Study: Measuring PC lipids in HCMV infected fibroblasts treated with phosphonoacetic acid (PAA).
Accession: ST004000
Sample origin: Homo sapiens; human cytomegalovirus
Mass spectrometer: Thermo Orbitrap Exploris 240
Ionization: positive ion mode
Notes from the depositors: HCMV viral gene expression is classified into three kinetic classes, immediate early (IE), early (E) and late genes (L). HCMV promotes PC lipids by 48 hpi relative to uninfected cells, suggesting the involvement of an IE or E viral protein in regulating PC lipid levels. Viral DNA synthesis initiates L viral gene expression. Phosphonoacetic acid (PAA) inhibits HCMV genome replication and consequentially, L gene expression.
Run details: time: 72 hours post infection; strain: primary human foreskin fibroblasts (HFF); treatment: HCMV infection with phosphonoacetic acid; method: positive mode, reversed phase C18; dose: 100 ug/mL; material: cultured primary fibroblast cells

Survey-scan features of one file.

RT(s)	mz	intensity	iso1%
723	924.8013	7.7e5	72
723	800.7279	6.2e5	71
723	772.6965	4.9e5	53
723	786.7117	3.2e5	58
723	654.6182	3.1e5	47
723	721.5889	2.6e5	60
723	738.7121	2.2e5	73
723	1646.4479	2.1e5	116
723	980.8638	1.7e5	73
723	761.5884	8.4e4	-
723	533.4394	8.2e4	-
723	545.4392	7.5e4	-
724	659.5736	4.2e5	48
724	696.6659	3.6e5	40
725	942.8484	4.4e5	61
725	784.6960	2.9e5	-
725	905.8361	2.9e5	-
725	971.8825	2.0e5	-
725	826.7438	2.0e5	-
725	986.9020	1.3e5	-
725	520.4358	9.4e4	-
725	286.3011	7.0e4	-
725	993.8673	6.5e4	-
726	956.8633	2.3e5	90
726	798.7123	1.7e5	56
726	778.5539	9.5e4	-
726	207.1855	8.4e4	-
727	845.7000	1.4e5	-
727	700.2534	8.2e4	-
728	829.7251	4.4e5	61
728	660.6141	1.2e5	-
728	952.8205	9.5e4	-
728	248.0255	7.7e4	-
729	985.8983	3.1e5	-
729	517.4464	9.1e4	-
729	996.8912	8.8e4	-
730	748.6968	6.6e5	52
730	225.2092	1.2e5	-
731	776.7279	7.4e5	71
731	888.8015	4.7e5	-
731	549.2407	1.4e5	-
731	732.5527	8.3e4	-
731	562.4463	7.9e4	-
732	697.5894	6.6e5	49
732	762.7121	3.8e5	65
732	722.6812	2.5e5	-
732	653.6746	1.7e5	-
732	685.5895	1.6e5	-
732	624.2355	1.5e5	-
732	973.8984	1.4e5	-
732	713.5632	1.3e5	-
733	681.6370	4.9e5	-
733	680.6341	4.7e5	-
733	279.0933	3.7e5	-
733	667.6902	3.1e5	-
733	495.4138	2.9e5	-
733	283.2631	1.4e5	-
733	240.2323	9.7e4	-
734	712.6966	8.0e5	54
734	698.6811	7.9e5	58
734	663.5472	3.9e5	51
734	1038.8541	3.9e5	-
734	1037.8505	3.4e5	-
734	256.0460	2.4e5	-
734	506.4205	1.8e5	-
734	201.2043	1.3e5	-
734	423.3257	1.2e5	-
735	506.3839	7.1e5	-
735	723.6047	7.0e5	56
735	802.7431	5.4e5	49
735	774.7122	3.7e5	56
735	788.7274	3.6e5	55
735	739.5788	2.1e5	-
735	984.8949	4.6e5	-
736	901.8045	7.8e5	-
736	430.9135	5.2e5	-
736	970.8787	3.6e5	-
736	546.4147	2.5e5	-
736	367.3765	2.3e5	-
736	226.2166	2.0e5	-
737	798.5875	8.0e5	57
737	371.3156	5.6e5	-
737	259.2420	5.3e5	-
737	905.7566	2.5e5	56
737	233.2264	2.4e5	-
738	897.7303	7.9e5	55
738	243.2108	6.7e5	-
738	287.2732	5.4e5	-
738	257.2264	4.7e5	-
738	261.1485	3.7e5	-
738	809.5636	3.5e5	-
738	339.3451	3.4e5	-
738	950.8169	3.0e5	81
738	436.3252	2.8e5	-
738	273.2575	2.7e5	-
738	625.6433	2.6e5	-
738	371.3669	2.4e5	-
738	394.2934	2.2e5	-
738	458.4205	1.9e5	-
738	436.3419	1.8e5	-
739	838.7856	6.2e5	39
739	415.2723	3.2e5	-
739	566.5699	2.6e5	-
739	758.5665	2.1e5	-
740	706.6492	4.2e5	70
740	931.7725	2.8e5	69
740	202.1802	2.0e5	-
741	996.8947	3.7e5	-
741	923.7459	3.2e5	-
741	1307.2334	2.7e5	88
741	490.3889	1.8e5	-
742	1010.9110	4.5e5	66
742	472.4359	2.0e5	-
742	1345.2512	1.3e5	-
742	431.2379	1.2e5	-
742	570.4571	1.1e5	-
742	808.7759	9.4e4	-
743	968.8636	4.3e5	62
743	828.7590	3.3e5	49
743	661.5891	2.7e5	-
743	953.8347	2.5e5	-
743	982.8796	2.5e5	60
743	915.8198	1.6e5	-
743	577.4207	1.1e5	-
743	274.2740	1.0e5	-
744	786.7121	4.5e5	53
744	652.6712	3.7e5	-
744	800.7276	2.9e5	-
744	995.8829	1.2e5	-
744	422.3264	1.1e5	-
745	1036.9262	1.7e5	89
745	722.6633	1.4e5	-
745	491.3925	8.9e4	-
745	802.7420	8.5e4	-
745	626.2826	8.0e4	-
746	952.8324	4.1e5	-
746	715.5789	3.8e5	62
746	578.4411	1.3e5	-
746	1008.8950	1.2e5	-
746	564.4256	1.1e5	-
746	1376.2217	8.4e4	-
747	1089.8834	2.2e5	97
747	383.3674	1.6e5	-
747	640.2982	1.6e5	-
747	994.8801	1.5e5	-
747	591.4360	9.7e4	-
747	699.2554	8.5e4	-
747	230.2115	7.5e4	-
747	687.2006	7.0e4	-
748	906.2592	1.1e5	-
748	544.1378	6.7e4	-
749	974.9070	3.6e5	80
749	1797.4860	1.8e5	107
749	444.4047	1.1e5	-
749	940.8326	1.1e5	-
749	834.7905	1.1e5	80
749	907.2601	1.1e5	-
750	712.6955	1.1e5	-
751	895.7731	1.2e5	-
751	826.7440	8.8e4	-
751	775.6364	7.4e4	-
752	682.6493	6.3e5	49
752	770.6809	5.8e5	50
752	687.6051	3.9e5	39
752	854.7747	1.5e5	-
752	592.4571	1.1e5	-
752	556.4415	8.5e4	-
752	517.4464	7.8e4	-
752	371.3671	7.7e4	-
752	313.1433	6.5e4	-
752	211.1936	6.2e4	-
753	970.8791	4.1e5	68
753	857.7565	3.6e5	64
753	766.7419	3.4e5	52
753	873.7304	1.7e5	84
753	978.8490	1.3e5	81
753	489.3129	1.1e5	-
753	933.7879	1.1e5	-
753	703.5783	9.4e4	-
753	624.8467	9.3e4	-
753	685.4354	7.5e4	-
754	928.8325	8.0e5	68
754	1012.9261	3.9e5	67
754	916.8328	3.0e5	65
754	518.3837	1.0e5	-
754	724.5337	9.4e4	-
754	492.8839	7.5e4	-
755	804.7590	6.7e5	57
755	776.7280	4.6e5	58
755	725.6201	3.9e5	54
755	998.9103	2.5e5	74
755	741.5946	1.0e5	-
756	790.7433	3.8e5	61
756	451.3751	9.6e4	-
756	468.3891	7.1e4	-
757	899.7463	3.3e5	71
758	726.5020	1.1e5	-
758	1275.0518	8.4e4	-
759	702.8633	1.7e5	-
759	206.1903	1.1e5	-
759	520.4357	1.0e5	-
759	570.4575	9.2e4	-
759	238.1671	7.3e4	-
759	1019.7475	7.1e4	-
760	1038.9420	1.8e5	76
760	996.8945	1.7e5	-
760	546.4513	1.4e5	-
760	934.7918	9.6e4	-
760	512.4153	8.5e4	-
761	954.8483	4.3e5	67
761	708.6653	1.7e5	-
761	610.6241	7.9e4	-
761	225.1961	6.5e5	-
761	788.7276	3.7e5	-
761	789.7310	3.0e5	-
761	802.7430	2.2e5	56
761	1871.5034	1.7e5	-
761	816.7585	1.4e5	-
761	489.3126	9.8e4	-
762	1328.2213	6.6e5	125
762	726.7123	5.8e5	54
762	925.7615	4.0e5	52
762	691.5790	3.1e5	49
762	1065.8819	2.3e5	94
762	741.7311	2.2e5	-
762	985.8991	1.5e5	-
762	1024.9264	1.4e5	78
762	997.8979	1.1e5	-
762	778.5544	8.8e4	-
763	670.6498	6.0e5	52
763	830.7748	2.7e5	45
763	751.6363	2.1e5	-
763	894.8841	1.0e5	-
763	660.6138	1.0e5	-
763	251.1642	8.3e4	-
763	640.6619	7.9e4	-
764	1350.2838	6.1e5	44
764	386.3784	1.2e5	-
764	482.4048	1.1e5	-
764	300.0723	1.0e5	-
764	738.5496	8.5e4	-
764	786.5997	8.1e4	-
764	544.1377	7.8e4	-
764	443.2199	6.9e4	-
765	1349.2816	4.4e5	-
765	1354.2363	2.5e5	119
765	866.8172	2.2e5	50
765	496.4193	7.8e4	-
765	453.4777	7.8e4	-
765	651.8660	7.1e4	-
766	1375.2968	7.9e5	83
766	1014.9420	6.8e5	57
766	972.8951	5.4e5	52
766	717.5947	4.5e5	63
766	1000.9256	4.0e5	61
766	1380.2523	3.7e5	-
766	1092.9002	2.7e5	-
766	1382.2590	2.3e5	-
766	593.5976	1.3e5	-
766	467.4933	1.0e5	-
766	600.4668	8.0e4	-
766	705.4206	7.1e4	-
767	836.8066	4.2e5	71
767	986.9109	2.9e5	68
767	935.8033	2.4e5	83
767	920.9001	2.2e5	80
767	878.8531	1.9e5	58
767	942.8485	1.4e5	54
767	680.7027	1.3e5	-
767	906.8833	1.3e5	-
767	550.4097	7.2e4	-
767	558.4514	6.5e4	-
768	734.6812	1.9e5	-
768	753.5681	1.2e5	-
768	612.1817	1.1e5	-
768	687.2016	9.9e4	-
768	853.8057	8.9e4	-
769	814.7432	4.5e5	60
769	856.7904	3.8e5	66
769	842.7737	2.0e5	56
769	799.7110	1.0e5	-
769	892.8681	9.7e4	-
769	762.2181	6.1e4	-
770	892.8332	3.3e5	58
770	828.7594	3.0e5	68
770	777.6521	1.7e5	-
770	564.4255	1.1e5	-
771	946.9161	1.8e5	-
771	237.1961	1.0e5	-
771	968.8632	8.2e4	-
772	862.8221	2.7e5	67
772	904.8691	1.4e5	48
772	778.5536	9.2e4	-
772	932.8988	8.5e4	-
773	258.2701	6.5e4	-
774	764.7277	6.1e5	56
774	806.7748	4.0e5	53
774	778.7434	2.8e5	57
774	918.8487	2.8e5	58
774	727.6367	2.5e5	60
774	792.7586	1.9e5	69
774	207.1855	7.3e4	-
775	614.4834	8.5e4	-
775	544.1376	8.0e4	-
775	640.8205	7.3e4	-
777	964.9259	8.0e5	69
777	922.8793	6.3e5	75
777	950.9081	4.5e5	62
777	885.7884	1.7e5	81
777	352.8975	1.7e5	-
777	944.8640	1.5e5	-
777	999.9143	8.9e4	-
777	575.1746	6.1e4	-
778	936.8947	4.0e5	66
778	956.8635	3.0e5	82
778	1040.9579	1.7e5	87
778	1013.9301	8.4e4	-
778	251.1643	6.1e4	-
778	515.4241	6.0e4	-
779	624.2359	1.2e5	-
779	240.2322	8.6e4	-
779	512.4154	7.7e4	-
779	213.2042	7.0e4	-
779	536.1653	7.0e4	-
780	710.6806	2.3e5	38
780	362.9262	1.6e5	-
780	517.4464	1.4e5	-
780	1026.9422	1.1e5	87
780	578.4411	1.0e5	-
780	945.8673	7.3e4	-
780	498.2437	7.1e4	-
780	561.1593	6.5e4	-
781	962.9109	5.8e5	82
781	911.8042	3.2e5	50
781	982.8787	1.7e5	69
781	719.4361	7.0e4	-
781	220.2059	6.9e4	-
782	976.9256	6.1e5	67
782	832.7907	6.0e5	55
782	804.7591	4.3e5	47
782	753.6517	3.8e5	40
782	927.7774	1.4e5	-
782	485.4674	6.9e4	-
783	790.7435	7.1e5	68
783	818.7748	3.6e5	53
783	769.6253	1.1e5	-
783	451.3753	7.3e4	-
783	700.2531	6.2e4	-
784	424.8970	8.3e4	-
784	496.4199	8.1e4	-
784	355.0698	7.0e4	-
784	244.2271	6.6e4	-
785	974.9107	6.0e5	66
785	1002.9414	3.8e5	69
785	937.8192	1.4e5	-
785	545.4392	8.5e4	-
786	1016.9575	6.4e5	79
786	988.9261	3.3e5	69
786	938.8231	1.4e5	-
786	438.3786	8.3e4	-
786	712.4866	6.8e4	-
786	497.3812	6.5e4	-
787	736.6960	9.4e4	-
787	953.7943	7.7e4	-
787	592.4573	9.4e4	-
787	556.4418	7.5e4	-
788	566.8882	2.0e5	-
788	838.8218	1.6e5	-
788	1014.9418	1.5e5	83
788	880.8688	1.2e5	-
788	626.2821	9.1e4	-
788	467.3825	9.0e4	-
788	908.8984	8.3e4	-
788	324.2467	6.6e4	-
789	958.8792	6.2e5	66
789	816.7590	4.1e5	69
789	858.8061	3.2e5	83
789	844.7902	2.6e5	67
789	830.7749	2.4e5	76
789	779.6680	1.4e5	-
789	780.6712	1.4e5	-
789	922.9152	1.1e5	-
789	907.2599	8.9e4	-
789	570.4573	8.8e4	-
789	596.6085	6.2e4	-
790	1000.9262	2.9e5	58
790	1042.9729	2.8e5	96
790	1028.9579	1.9e5	85
790	800.5945	7.5e4	-
790	790.5586	7.3e4	-
791	864.8375	2.7e5	77
792	906.8848	1.5e5	-
792	920.8635	1.5e5	54
792	453.4776	6.7e4	-
792	226.1591	6.0e4	-
793	745.6257	1.7e5	-
793	949.9345	1.1e5	-
793	934.9157	1.1e5	-
793	221.1172	7.8e4	-
793	463.4261	6.3e4	-
